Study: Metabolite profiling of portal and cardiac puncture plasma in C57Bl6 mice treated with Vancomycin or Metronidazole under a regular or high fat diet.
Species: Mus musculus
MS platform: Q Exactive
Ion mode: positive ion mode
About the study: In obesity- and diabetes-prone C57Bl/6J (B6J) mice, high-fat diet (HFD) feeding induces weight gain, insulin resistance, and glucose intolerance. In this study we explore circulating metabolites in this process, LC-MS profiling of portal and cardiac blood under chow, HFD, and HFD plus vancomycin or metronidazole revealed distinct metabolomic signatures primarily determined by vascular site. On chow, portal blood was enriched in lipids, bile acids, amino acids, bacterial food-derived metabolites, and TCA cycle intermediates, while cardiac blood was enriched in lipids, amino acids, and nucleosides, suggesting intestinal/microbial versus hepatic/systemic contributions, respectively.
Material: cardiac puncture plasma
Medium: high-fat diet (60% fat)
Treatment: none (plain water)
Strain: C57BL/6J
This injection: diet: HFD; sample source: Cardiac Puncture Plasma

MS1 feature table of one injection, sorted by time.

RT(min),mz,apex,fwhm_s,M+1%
1.78,311.181,4.7e5,4,-
1.78,144.981,4.4e5,2,-
1.78,203.127,3.5e5,3,-
1.78,318.189,3.5e5,3,-
1.78,666.634,3.4e5,3,60
1.78,242.174,3.1e5,2,-
1.78,207.137,2.8e5,5,-
1.78,341.193,2.2e5,4,-
1.78,415.231,1.5e6,4,24
1.78,345.261,8.5e5,4,24
1.78,364.194,3.5e5,2,-
1.78,347.167,2.9e5,2,-
1.78,388.202,2.3e5,3,-
1.78,456.225,2.0e5,2,-
1.79,390.209,1.1e6,3,22
1.79,419.225,6.1e5,3,-
1.79,228.158,4.9e5,3,-
1.79,327.251,4.1e5,5,-
1.79,409.180,3.0e5,4,-
1.79,115.075,2.8e5,3,-
1.79,541.535,2.5e5,2,-
1.79,303.287,1.9e5,2,-
1.79,320.240,7.8e5,4,-
1.79,376.194,5.6e5,2,-
1.79,97.101,4.7e5,4,-
1.79,640.618,3.3e5,2,-
1.79,274.199,2.9e5,8,-
1.79,347.157,2.6e5,2,-
1.79,401.214,2.0e6,4,20
1.79,387.199,1.1e6,4,-
1.79,276.215,8.3e5,4,-
1.79,406.313,8.1e5,3,23
1.79,455.222,6.8e5,4,-
1.79,362.287,5.5e5,3,-
1.79,232.153,5.3e5,4,-
1.79,143.106,4.4e5,3,-
1.79,476.282,3.7e5,2,-
1.79,221.116,3.4e5,3,-
1.79,251.126,3.0e5,7,-
1.79,242.181,2.8e5,4,-
